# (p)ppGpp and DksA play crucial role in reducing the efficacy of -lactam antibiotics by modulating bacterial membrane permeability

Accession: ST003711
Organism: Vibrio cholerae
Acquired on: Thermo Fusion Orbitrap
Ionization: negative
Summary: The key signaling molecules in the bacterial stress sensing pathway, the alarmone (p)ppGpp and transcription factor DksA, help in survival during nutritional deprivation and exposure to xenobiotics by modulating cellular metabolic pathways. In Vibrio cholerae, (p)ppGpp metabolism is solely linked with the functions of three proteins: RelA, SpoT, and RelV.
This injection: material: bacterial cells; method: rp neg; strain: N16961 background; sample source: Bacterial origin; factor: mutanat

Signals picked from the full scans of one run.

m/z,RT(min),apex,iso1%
169.0505,7.20,3.9e3,-
115.0147,7.20,3.9e3,-
104.9537,7.22,2.7e4,-
215.0926,7.22,5.9e3,-
201.8893,7.22,4.7e3,-
260.0046,7.22,3.4e3,-
543.8247,7.22,3.3e3,-
592.8370,7.22,3.1e3,-
172.0979,7.25,2.0e4,-
152.9968,7.25,3.8e3,-
126.8808,7.25,3.6e3,-
155.0712,7.28,5.4e3,-
224.9088,7.28,3.5e3,-
167.0349,7.31,1.2e4,-
315.8778,7.31,6.0e3,-
250.1450,7.31,3.6e3,-
253.9188,7.31,3.2e3,-
140.9860,7.34,1.8e4,-
187.0611,7.34,6.4e3,-
320.8865,7.34,5.4e3,-
171.1026,7.34,5.3e3,-
234.9836,7.34,5.0e3,-
226.9093,7.34,4.4e3,-
525.8670,7.34,3.5e3,-
673.8758,7.34,3.4e3,-
154.9741,7.37,2.7e4,-
396.9215,7.37,3.8e3,-
289.9344,7.37,3.6e3,-
237.0357,7.37,3.0e3,-
90.9956,7.40,9.8e3,-
218.9824,7.40,5.9e3,-
147.0298,7.40,5.2e3,-
457.8799,7.40,4.4e3,-
524.8493,7.40,3.8e3,-
173.1183,7.40,3.5e3,-
644.8513,7.43,5.2e3,-
136.8630,7.43,4.8e3,-
622.8786,7.43,4.1e3,-
712.8412,7.46,7.1e3,-
126.9791,7.46,5.5e3,-
387.8770,7.46,4.0e3,-
265.0107,7.46,3.7e3,-
91.0143,7.49,1.6e4,-
135.0450,7.49,5.0e3,-
589.8424,7.49,4.7e3,-
200.9980,7.49,4.6e3,-
239.9876,7.49,3.5e3,-
172.8319,7.52,4.3e3,-
267.0100,7.52,4.2e3,-
311.9347,7.52,3.4e3,-
342.8967,7.52,2.9e3,-
135.0311,7.55,3.4e3,-
156.9295,7.55,3.2e3,-
172.9413,7.55,3.1e3,-
162.9987,7.58,9.2e3,-
90.9933,7.61,1.6e4,-
468.8970,7.61,6.5e3,-
147.9628,7.64,1.2e4,-
204.9567,7.64,9.1e3,-
264.9917,7.64,6.2e3,-
547.8569,7.64,4.7e3,-
184.9159,7.64,4.3e3,-
182.9886,7.67,3.3e4,-
148.9701,7.67,2.2e4,-
350.9285,7.67,2.0e4,-
231.9436,7.67,1.3e4,-
179.0349,7.67,1.1e4,-
178.9489,7.67,9.5e3,-
199.0976,7.67,6.8e3,-
146.9875,7.67,6.0e3,-
226.9093,7.67,5.9e3,-
118.9924,7.67,5.6e3,-
438.8741,7.67,4.5e3,-
401.8526,7.67,4.4e3,-
354.9093,7.67,3.9e3,-
143.0712,7.70,1.2e4,-
260.0046,7.70,7.4e3,-
245.9844,7.70,6.6e3,-
476.8745,7.70,5.8e3,-
485.8871,7.70,5.2e3,-
424.9117,7.70,4.1e3,-
329.8493,7.70,3.8e3,-
322.8932,7.70,3.5e3,-
173.1183,7.70,3.3e3,-
228.9941,7.73,1.2e4,-
144.0453,7.73,8.8e3,-
233.0029,7.73,6.0e3,-
349.9123,7.73,5.6e3,-
299.9312,7.73,4.3e3,-
188.9980,7.76,1.2e4,-
219.0307,7.76,1.0e4,-
178.9937,7.76,5.4e3,-
147.9700,7.76,4.9e3,-
507.8759,7.76,4.5e3,-
593.8541,7.76,4.0e3,-
524.8492,7.76,4.0e3,-
449.8557,7.76,3.9e3,-
151.0399,7.76,3.8e3,-
146.9438,7.76,3.8e3,-
199.0434,7.79,1.1e4,-
